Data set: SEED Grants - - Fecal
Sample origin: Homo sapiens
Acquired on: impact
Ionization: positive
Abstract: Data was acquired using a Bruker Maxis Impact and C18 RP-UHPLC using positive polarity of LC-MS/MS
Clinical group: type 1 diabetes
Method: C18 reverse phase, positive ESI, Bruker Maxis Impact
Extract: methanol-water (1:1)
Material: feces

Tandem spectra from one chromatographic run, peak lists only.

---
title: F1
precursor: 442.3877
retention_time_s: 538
peak_mz: [121.105, 135.122, 149.101, 179.073, 188.051, 215.185, 287.245, 303.238, 315.103, 333.117, 389.175, 423.377, 439.414, 442.389]
h: [21, 12, 18, 12, 16, 13, 32, 11, 17, 12, 18, 14, 28, 100]

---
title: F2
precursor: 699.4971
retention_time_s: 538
peak_mz: [117.096, 175.139, 233.184, 389.265, 401.241, 447.304, 505.348, 563.391, 679.479, 696.472, 696.974, 697.488, 697.561, 699.496]
h: [1, 1, 1, 1, 1, 1, 1, 1, 1, 1, 1, 1, 1, 100]

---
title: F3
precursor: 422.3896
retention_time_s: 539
peak_mz: [90.979, 95.088, 107.089, 137.135, 146.987, 149.140, 162.984, 167.074, 180.996, 240.922, 422.390]
h: [1, 1, 1, 1, 1, 1, 1, 2, 2, 1, 100]

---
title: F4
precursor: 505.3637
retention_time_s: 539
peak_mz: [463.328, 488.421, 492.434, 502.459, 503.286, 503.353, 503.375, 505.363]
h: [4, 4, 14, 8, 4, 15, 16, 100]

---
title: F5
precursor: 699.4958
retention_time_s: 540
peak_mz: [117.094, 157.109, 175.138, 186.129, 233.181, 389.260, 447.305, 448.311, 505.345, 563.389, 621.433, 679.479, 697.489, 699.495]
h: [1, 1, 1, 1, 1, 1, 2, 1, 1, 1, 1, 1, 1, 100]

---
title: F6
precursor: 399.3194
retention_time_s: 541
peak_mz: [127.120, 147.126, 163.163, 337.117, 397.335, 399.318]
h: [4, 4, 4, 5, 4, 100]

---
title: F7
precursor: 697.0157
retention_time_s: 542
peak_mz: [117.094, 157.107, 175.139, 186.128, 313.207, 389.260, 447.303, 505.354, 563.387, 621.438, 693.474, 694.482, 694.585, 695.483]
h: [37, 30, 27, 21, 24, 30, 24, 36, 21, 28, 74, 100, 37, 58]

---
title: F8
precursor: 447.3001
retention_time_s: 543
peak_mz: [95.087, 165.097, 179.073, 187.043, 188.049, 259.037, 315.105, 333.114, 371.164, 389.182, 444.346, 445.245, 445.302, 445.343]
h: [11, 29, 58, 13, 17, 17, 28, 21, 15, 56, 29, 100, 15, 18]

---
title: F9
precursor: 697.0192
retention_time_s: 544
peak_mz: [117.095, 175.138, 186.131, 313.206, 337.110, 389.265, 447.302, 505.350, 563.392, 621.439, 693.477, 694.482, 694.592, 695.484]
h: [50, 47, 45, 36, 58, 60, 53, 48, 36, 68, 100, 77, 63, 66]

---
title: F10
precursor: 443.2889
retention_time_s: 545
peak_mz: [179.072, 233.086, 259.044, 315.101, 333.115, 389.186, 440.370, 440.429, 441.353, 441.426, 443.286]
h: [22, 8, 9, 15, 10, 21, 48, 23, 38, 8, 100]

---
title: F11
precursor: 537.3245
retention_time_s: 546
peak_mz: [217.204, 250.264, 337.112, 534.401, 534.453, 535.406, 537.324]
h: [3, 3, 5, 8, 7, 17, 100]

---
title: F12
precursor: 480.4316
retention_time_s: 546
peak_mz: [311.316, 343.234, 345.241, 462.421, 463.426, 464.429, 477.361, 477.426, 478.275, 478.371, 478.415, 480.432]
h: [4, 8, 5, 64, 38, 7, 28, 8, 6, 16, 10, 100]

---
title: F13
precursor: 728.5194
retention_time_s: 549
peak_mz: [117.094, 175.138, 215.149, 337.113, 599.444, 621.435, 724.986, 725.429, 725.512, 725.850, 725.997, 726.185, 726.517, 728.517]
h: [1, 1, 1, 1, 1, 1, 2, 1, 5, 4, 1, 3, 2, 100]

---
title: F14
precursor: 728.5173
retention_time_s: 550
peak_mz: [117.095, 337.114, 389.265, 447.305, 563.385, 599.438, 724.990, 725.437, 725.509, 725.848, 725.987, 726.185, 726.518, 728.517]
h: [1, 1, 1, 1, 1, 1, 2, 1, 2, 2, 1, 2, 1, 100]

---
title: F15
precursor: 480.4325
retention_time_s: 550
peak_mz: [343.237, 462.287, 462.422, 463.425, 464.429, 477.366, 477.409, 477.435, 478.427, 480.431]
h: [3, 3, 79, 23, 7, 9, 6, 7, 5, 100]

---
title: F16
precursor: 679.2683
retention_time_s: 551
peak_mz: [337.113, 338.118, 339.114, 365.145, 366.150, 538.536, 676.443, 676.526, 677.397, 677.465]
h: [44, 11, 3, 100, 20, 9, 4, 4, 3, 7]

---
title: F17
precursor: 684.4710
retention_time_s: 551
peak_mz: [337.113, 360.329, 365.144, 366.149, 367.152, 661.471, 661.956, 680.956, 681.465, 681.538, 682.404, 682.505, 682.961, 684.470]
h: [5, 3, 6, 8, 3, 4, 3, 10, 11, 4, 3, 6, 3, 100]

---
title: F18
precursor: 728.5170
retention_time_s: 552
peak_mz: [117.094, 157.109, 175.139, 337.115, 389.264, 505.346, 563.391, 724.991, 725.416, 725.510, 725.852, 726.184, 726.516, 728.517]
h: [1, 1, 1, 2, 1, 1, 1, 1, 1, 1, 1, 1, 1, 100]

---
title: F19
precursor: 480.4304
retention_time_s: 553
peak_mz: [300.885, 462.421, 463.425, 464.431, 477.289, 477.364, 477.429, 478.367, 478.420, 480.432]
h: [4, 66, 31, 8, 3, 46, 7, 23, 9, 100]

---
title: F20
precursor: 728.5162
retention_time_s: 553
peak_mz: [175.138, 337.114, 338.117, 413.278, 414.313, 447.305, 505.346, 563.390, 725.518, 725.849, 726.184, 726.521, 728.517]
h: [1, 23, 4, 1, 1, 1, 1, 1, 2, 1, 1, 1, 100]

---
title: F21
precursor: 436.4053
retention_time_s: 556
peak_mz: [434.381, 436.405]
h: [2, 100]

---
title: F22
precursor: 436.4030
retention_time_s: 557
peak_mz: [184.895, 434.275, 434.388, 436.404]
h: [1, 1, 3, 100]

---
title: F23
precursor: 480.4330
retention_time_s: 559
peak_mz: [262.262, 462.421, 463.426, 464.426, 477.364, 478.370, 480.432]
h: [6, 100, 46, 4, 4, 4, 68]

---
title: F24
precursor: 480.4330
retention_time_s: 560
peak_mz: [462.421, 463.424, 464.428, 480.432]
h: [100, 36, 5, 49]

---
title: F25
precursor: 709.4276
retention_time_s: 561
peak_mz: [226.957, 337.110, 338.115, 365.146, 366.147, 651.356, 653.368, 696.611, 706.492, 706.570, 706.986, 707.410, 707.496, 709.427]
h: [7, 13, 10, 100, 26, 6, 6, 8, 17, 6, 17, 33, 31, 39]

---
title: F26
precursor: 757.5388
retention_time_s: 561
peak_mz: [117.095, 184.079, 186.129, 337.115, 389.262, 447.306, 505.345, 563.394, 621.432, 679.474, 754.532, 755.530, 755.576, 757.538]
h: [1, 2, 1, 1, 1, 1, 1, 1, 1, 1, 2, 2, 2, 100]

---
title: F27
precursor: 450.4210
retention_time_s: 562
peak_mz: [447.303, 448.307, 448.348, 448.408, 450.420]
h: [8, 5, 4, 13, 100]

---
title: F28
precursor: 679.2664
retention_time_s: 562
peak_mz: [337.113, 338.115, 365.146, 366.149, 538.531, 677.381, 677.479, 677.611]
h: [44, 9, 100, 27, 10, 3, 16, 5]

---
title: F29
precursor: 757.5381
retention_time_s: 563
peak_mz: [117.093, 175.138, 186.131, 389.261, 447.302, 505.347, 563.388, 621.434, 679.482, 737.515, 755.574, 757.538]
h: [1, 1, 1, 1, 1, 1, 1, 1, 1, 1, 1, 100]

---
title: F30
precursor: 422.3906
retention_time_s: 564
peak_mz: [90.978, 158.968, 162.984, 180.995, 222.915, 240.925, 342.849, 422.389]
h: [5, 5, 4, 7, 6, 13, 5, 100]

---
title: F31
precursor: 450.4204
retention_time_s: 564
peak_mz: [447.391, 448.305, 448.358, 448.406, 450.422]
h: [3, 5, 5, 12, 100]

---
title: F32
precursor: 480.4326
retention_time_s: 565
peak_mz: [462.421, 463.425, 464.428, 480.432]
h: [100, 40, 6, 50]

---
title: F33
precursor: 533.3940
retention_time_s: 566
peak_mz: [158.969, 249.112, 264.277, 279.162, 514.425, 515.430, 530.391, 530.456, 531.398, 531.494, 533.395]
h: [1, 1, 2, 1, 1, 1, 1, 2, 10, 2, 100]

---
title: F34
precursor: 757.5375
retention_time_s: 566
peak_mz: [117.094, 175.138, 389.261, 447.303, 505.348, 563.391, 621.435, 679.478, 755.581, 757.538]
h: [1, 1, 1, 1, 1, 1, 1, 1, 1, 100]

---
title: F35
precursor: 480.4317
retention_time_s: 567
peak_mz: [462.421, 463.425, 464.430, 480.432]
h: [100, 41, 5, 57]

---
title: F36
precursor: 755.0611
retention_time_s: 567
peak_mz: [117.094, 175.139, 233.181, 389.260, 447.302, 457.325, 505.345, 563.388, 621.432, 679.479, 751.543, 751.842, 752.174, 752.560]
h: [67, 58, 49, 51, 84, 43, 100, 87, 79, 74, 78, 61, 64, 98]

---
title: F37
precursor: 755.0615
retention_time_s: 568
peak_mz: [117.094, 175.138, 389.262, 447.303, 470.302, 505.348, 563.393, 621.432, 679.474, 737.517, 751.541, 751.834, 752.559, 753.492]
h: [34, 40, 31, 43, 30, 51, 50, 44, 27, 31, 60, 30, 100, 27]

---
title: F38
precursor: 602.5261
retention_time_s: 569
peak_mz: [261.112, 317.183, 345.210, 365.142, 401.310, 422.844, 599.413, 599.477, 600.068, 600.408, 600.509, 600.739, 602.528]
h: [3, 3, 3, 4, 3, 3, 6, 13, 4, 9, 66, 11, 100]

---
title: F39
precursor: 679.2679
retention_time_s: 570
peak_mz: [337.114, 338.116, 365.145, 366.148, 367.154, 676.510, 677.399, 677.498, 677.621]
h: [57, 15, 100, 26, 4, 3, 3, 8, 9]

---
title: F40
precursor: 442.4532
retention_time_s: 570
peak_mz: [179.074, 315.105, 333.119, 389.177, 439.424, 440.430, 442.454]
h: [4, 3, 3, 8, 44, 18, 100]

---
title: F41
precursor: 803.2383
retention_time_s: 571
peak_mz: [226.957, 365.147, 380.256, 409.278, 467.323, 496.343, 525.365, 554.381, 736.543, 737.543, 799.608, 800.564, 801.555, 803.243]
h: [2, 4, 2, 3, 3, 3, 3, 2, 3, 3, 4, 4, 4, 100]

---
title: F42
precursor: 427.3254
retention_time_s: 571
peak_mz: [90.979, 146.100, 158.968, 226.955, 242.927, 424.408, 425.375, 425.412, 427.326]
h: [14, 11, 9, 5, 4, 10, 15, 7, 100]

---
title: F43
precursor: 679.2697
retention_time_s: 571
peak_mz: [337.114, 338.118, 365.145, 366.148, 677.386, 677.491, 677.608]
h: [47, 9, 100, 21, 3, 6, 7]

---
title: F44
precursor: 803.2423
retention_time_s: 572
peak_mz: [175.139, 365.143, 389.259, 438.300, 496.852, 525.372, 554.896, 737.526, 799.606, 800.203, 800.550, 800.610, 801.575, 803.242]
h: [2, 5, 2, 3, 2, 2, 2, 3, 3, 2, 4, 2, 4, 100]

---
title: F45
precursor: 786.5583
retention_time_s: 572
peak_mz: [337.115, 365.146, 366.149, 427.325, 447.296, 505.342, 757.530, 758.032, 783.612, 783.901, 784.228, 784.571, 784.895, 786.560]
h: [2, 2, 1, 1, 1, 1, 2, 2, 5, 3, 3, 3, 1, 100]

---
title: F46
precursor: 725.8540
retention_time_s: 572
peak_mz: [337.112, 337.276, 401.238, 427.330, 705.216, 722.004, 722.494, 722.619, 722.819, 723.169, 723.496, 723.554, 723.629, 725.853]
h: [8, 4, 4, 6, 7, 5, 17, 13, 12, 7, 14, 7, 21, 100]

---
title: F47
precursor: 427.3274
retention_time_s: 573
peak_mz: [90.979, 158.969, 226.959, 366.150, 424.402, 425.366, 425.408, 427.328]
h: [11, 7, 8, 3, 13, 3, 4, 100]

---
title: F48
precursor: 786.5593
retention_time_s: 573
peak_mz: [175.139, 365.146, 447.300, 471.321, 505.350, 563.391, 737.519, 783.555, 783.614, 783.892, 784.231, 784.569, 784.617, 786.559]
h: [1, 1, 1, 2, 1, 1, 1, 2, 2, 1, 1, 1, 1, 100]

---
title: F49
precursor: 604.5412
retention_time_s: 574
peak_mz: [261.116, 295.158, 319.160, 319.200, 333.173, 337.112, 365.146, 427.332, 600.514, 601.429, 601.511, 602.427, 602.520, 604.541]
h: [1, 3, 1, 1, 1, 1, 1, 3, 2, 7, 16, 4, 12, 100]

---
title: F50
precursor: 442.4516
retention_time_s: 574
peak_mz: [95.090, 149.137, 179.072, 259.037, 315.109, 389.178, 439.423, 440.427, 442.451]
h: [5, 5, 5, 6, 12, 11, 40, 20, 100]

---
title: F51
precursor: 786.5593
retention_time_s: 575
peak_mz: [117.093, 175.138, 337.113, 365.143, 389.257, 471.320, 472.324, 505.347, 563.388, 679.477, 783.568, 783.611, 783.892, 786.559]
h: [1, 1, 1, 1, 1, 3, 1, 1, 1, 1, 1, 1, 1, 100]

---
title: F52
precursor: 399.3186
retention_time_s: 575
peak_mz: [129.991, 396.465, 399.318]
h: [3, 5, 100]

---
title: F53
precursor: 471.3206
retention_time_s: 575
peak_mz: [129.991, 270.284, 337.112, 452.459, 469.158, 469.402, 469.433, 471.321]
h: [9, 4, 7, 4, 3, 8, 8, 100]

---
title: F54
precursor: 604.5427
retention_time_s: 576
peak_mz: [295.161, 317.183, 318.184, 319.161, 319.195, 333.175, 365.146, 601.430, 601.516, 602.439, 602.522, 602.620, 602.655, 604.540]
h: [1, 1, 1, 1, 1, 1, 1, 6, 8, 4, 10, 1, 1, 100]

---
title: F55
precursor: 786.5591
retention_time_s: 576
peak_mz: [117.093, 175.137, 337.113, 389.261, 447.306, 471.321, 505.348, 563.390, 621.436, 679.475, 786.560]
h: [1, 1, 1, 1, 1, 1, 1, 1, 1, 1, 100]

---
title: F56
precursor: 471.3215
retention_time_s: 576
peak_mz: [270.288, 337.114, 452.459, 468.399, 468.547, 469.337, 469.419, 471.321]
h: [7, 6, 7, 4, 4, 3, 14, 100]

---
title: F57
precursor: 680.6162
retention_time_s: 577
peak_mz: [337.113, 338.119, 365.146, 366.147, 380.342, 677.468, 677.501, 677.603, 678.122, 678.461, 678.525, 678.601, 678.785, 680.614]
h: [33, 6, 62, 10, 3, 3, 5, 4, 4, 6, 3, 5, 3, 100]

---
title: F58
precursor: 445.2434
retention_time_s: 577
peak_mz: [179.071, 180.077, 259.041, 315.105, 333.115, 371.174, 389.176, 390.181, 442.452, 443.345, 443.455, 445.243]
h: [6, 4, 5, 9, 5, 4, 7, 4, 79, 100, 34, 29]

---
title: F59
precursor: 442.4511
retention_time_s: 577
peak_mz: [95.089, 177.034, 259.040, 315.109, 333.120, 371.166, 389.180, 439.425, 440.339, 440.428, 442.454]
h: [6, 4, 5, 6, 5, 5, 12, 33, 5, 19, 100]

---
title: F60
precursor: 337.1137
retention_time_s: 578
peak_mz: [267.170, 335.192, 337.115]
h: [3, 12, 100]

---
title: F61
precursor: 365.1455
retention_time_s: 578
peak_mz: [90.979, 105.033, 158.969, 184.893, 226.957, 243.108, 363.354, 365.146]
h: [13, 3, 16, 3, 2, 7, 4, 100]

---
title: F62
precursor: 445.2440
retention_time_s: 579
peak_mz: [72.083, 107.967, 149.135, 179.073, 259.037, 315.107, 333.116, 389.182, 442.452, 443.344, 443.455, 445.242]
h: [4, 3, 4, 5, 5, 15, 6, 14, 53, 100, 34, 28]

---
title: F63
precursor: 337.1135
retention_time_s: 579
peak_mz: [335.193, 337.114]
h: [11, 100]

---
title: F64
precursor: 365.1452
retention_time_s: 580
peak_mz: [90.979, 105.037, 158.969, 163.081, 226.959, 243.106, 363.213, 363.378, 365.145]
h: [17, 4, 8, 2, 8, 9, 3, 5, 100]

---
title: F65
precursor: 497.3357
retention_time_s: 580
peak_mz: [90.979, 158.968, 226.957, 427.325, 476.438, 477.438, 478.445, 494.450, 494.581, 495.304, 495.432, 495.578, 497.336]
h: [11, 24, 22, 6, 26, 11, 4, 27, 18, 3, 18, 4, 100]

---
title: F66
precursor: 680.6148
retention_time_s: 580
peak_mz: [142.943, 337.114, 338.118, 365.146, 366.151, 380.339, 677.388, 677.420, 677.472, 677.613, 678.463, 678.536, 678.609, 680.613]
h: [2, 19, 3, 36, 9, 3, 1, 2, 3, 2, 1, 2, 2, 100]

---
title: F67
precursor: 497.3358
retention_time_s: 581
peak_mz: [90.979, 158.969, 226.956, 427.320, 476.436, 477.438, 494.446, 494.579, 495.378, 495.442, 495.582, 497.336]
h: [10, 13, 10, 5, 20, 6, 19, 7, 2, 8, 3, 100]

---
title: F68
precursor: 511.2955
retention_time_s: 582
peak_mz: [142.942, 144.938, 160.953, 256.274, 490.448, 494.445, 508.461, 509.268, 509.461]
h: [100, 5, 4, 3, 5, 5, 8, 4, 6]

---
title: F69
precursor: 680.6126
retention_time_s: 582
peak_mz: [226.962, 337.114, 338.118, 365.145, 366.146, 367.150, 380.335, 677.483, 677.608, 678.127, 678.452, 678.500, 678.594, 680.615]
h: [2, 15, 3, 27, 5, 1, 2, 3, 2, 1, 2, 2, 3, 100]

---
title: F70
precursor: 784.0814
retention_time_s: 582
peak_mz: [117.093, 164.923, 175.137, 232.912, 365.144, 389.260, 447.304, 505.348, 563.385, 621.433, 737.518, 780.871, 781.207, 781.540]
h: [54, 93, 51, 73, 46, 69, 69, 63, 63, 41, 50, 60, 100, 73]

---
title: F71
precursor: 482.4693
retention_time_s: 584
peak_mz: [236.244, 252.273, 264.276, 265.281, 282.288, 462.423, 463.425, 464.427, 479.448, 480.434]
h: [13, 11, 100, 20, 14, 45, 16, 3, 8, 26]

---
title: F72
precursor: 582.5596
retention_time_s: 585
peak_mz: [164.925, 252.276, 264.276, 265.279, 282.287, 283.290, 546.538, 564.550]
h: [7, 14, 100, 21, 18, 5, 3, 6]

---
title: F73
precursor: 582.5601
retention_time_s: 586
peak_mz: [164.925, 252.276, 253.278, 264.276, 265.279, 282.287, 283.290, 528.526, 546.540, 564.550, 565.554]
h: [8, 16, 3, 100, 22, 20, 4, 4, 4, 7, 3]

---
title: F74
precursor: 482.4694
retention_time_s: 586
peak_mz: [236.243, 252.276, 253.279, 264.276, 265.278, 282.288, 462.422, 463.424, 479.448, 480.435]
h: [8, 9, 4, 100, 20, 18, 30, 10, 10, 19]

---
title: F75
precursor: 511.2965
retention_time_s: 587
peak_mz: [142.943, 144.940, 160.954, 262.260, 263.265, 508.462, 509.425, 509.456]
h: [100, 5, 5, 22, 4, 8, 3, 5]

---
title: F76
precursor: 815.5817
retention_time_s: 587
peak_mz: [117.095, 157.109, 175.139, 186.130, 389.260, 447.302, 505.348, 563.388, 621.433, 679.473, 737.518, 795.557, 815.582]
h: [1, 1, 1, 1, 1, 1, 1, 1, 1, 1, 1, 1, 100]

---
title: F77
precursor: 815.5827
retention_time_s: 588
peak_mz: [117.094, 186.129, 233.179, 389.262, 447.305, 505.347, 563.393, 621.434, 679.476, 737.520, 795.562, 815.582]
h: [1, 1, 1, 1, 1, 1, 1, 1, 1, 1, 1, 100]

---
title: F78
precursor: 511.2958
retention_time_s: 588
peak_mz: [142.943, 160.956, 262.259, 263.262, 264.275, 265.279, 508.463, 509.455]
h: [100, 5, 13, 6, 11, 4, 4, 4]

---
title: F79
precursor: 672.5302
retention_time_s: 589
peak_mz: [158.970, 226.957, 357.295, 602.527, 603.527, 604.542, 605.546, 606.546, 669.127, 669.471, 669.530, 669.807, 670.483, 672.521]
h: [5, 5, 4, 83, 30, 100, 62, 7, 6, 10, 7, 4, 7, 8]

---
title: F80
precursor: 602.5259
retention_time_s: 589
peak_mz: [267.140, 317.178, 324.211, 325.219, 584.514, 599.478, 600.478, 602.526]
h: [1, 1, 3, 1, 1, 1, 1, 100]

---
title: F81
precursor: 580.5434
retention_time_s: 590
peak_mz: [142.943, 164.925, 252.275, 253.280, 264.276, 265.279, 282.286, 283.292, 544.516, 562.533, 578.505]
h: [13, 33, 18, 3, 100, 20, 16, 4, 4, 6, 3]

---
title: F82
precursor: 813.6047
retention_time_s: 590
peak_mz: [117.093, 175.137, 186.131, 233.181, 357.287, 389.261, 447.303, 448.309, 505.348, 563.391, 621.435, 679.474, 737.521, 795.559]
h: [62, 40, 33, 35, 70, 62, 100, 28, 66, 71, 69, 65, 46, 43]

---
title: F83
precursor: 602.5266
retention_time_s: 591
peak_mz: [267.142, 317.182, 324.212, 584.514, 599.473, 600.444, 600.483, 602.526]
h: [1, 2, 3, 1, 1, 1, 1, 100]

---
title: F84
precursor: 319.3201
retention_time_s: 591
peak_mz: [122.089, 123.095, 124.101, 149.114, 184.893, 304.295, 319.318]
h: [5, 28, 2, 3, 3, 6, 100]

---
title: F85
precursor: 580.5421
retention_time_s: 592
peak_mz: [142.942, 164.925, 252.275, 253.277, 264.275, 265.280, 282.287, 283.291, 544.522, 562.533, 563.541, 578.508]
h: [11, 37, 20, 3, 100, 19, 15, 4, 5, 8, 5, 4]

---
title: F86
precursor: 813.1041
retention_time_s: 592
peak_mz: [117.093, 175.136, 186.130, 357.288, 389.257, 447.301, 505.345, 563.390, 621.434, 679.478, 737.522, 738.521, 795.558, 810.547]
h: [67, 74, 45, 53, 63, 100, 82, 87, 96, 83, 66, 49, 47, 47]

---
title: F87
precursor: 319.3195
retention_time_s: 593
peak_mz: [122.087, 123.095, 124.098, 135.096, 149.111, 304.294, 319.320]
h: [5, 42, 3, 4, 5, 6, 100]

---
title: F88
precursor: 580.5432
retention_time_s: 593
peak_mz: [142.942, 164.925, 166.920, 252.275, 264.276, 265.280, 282.286, 283.290, 544.523, 545.522, 562.534, 577.457, 577.510]
h: [14, 59, 3, 17, 100, 18, 13, 4, 4, 3, 9, 3, 3]

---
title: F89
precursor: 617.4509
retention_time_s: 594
peak_mz: [164.925, 331.157, 333.175, 334.179, 478.001, 540.014, 596.519, 614.453, 614.494, 614.760, 615.092, 615.441, 615.574, 617.456]
h: [22, 10, 33, 10, 6, 10, 6, 7, 8, 15, 9, 32, 6, 100]

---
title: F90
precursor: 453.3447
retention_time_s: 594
peak_mz: [135.121, 187.042, 188.049, 189.053, 386.387, 450.422, 451.277, 451.420, 453.345]
h: [1, 7, 18, 3, 1, 24, 4, 16, 100]

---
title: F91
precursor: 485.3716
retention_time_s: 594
peak_mz: [200.206, 201.093, 202.096, 228.233, 266.292, 284.302, 285.306, 448.468, 466.473, 467.475, 482.437, 483.398, 483.441, 485.372]
h: [15, 69, 7, 5, 15, 19, 6, 5, 21, 7, 5, 15, 12, 100]
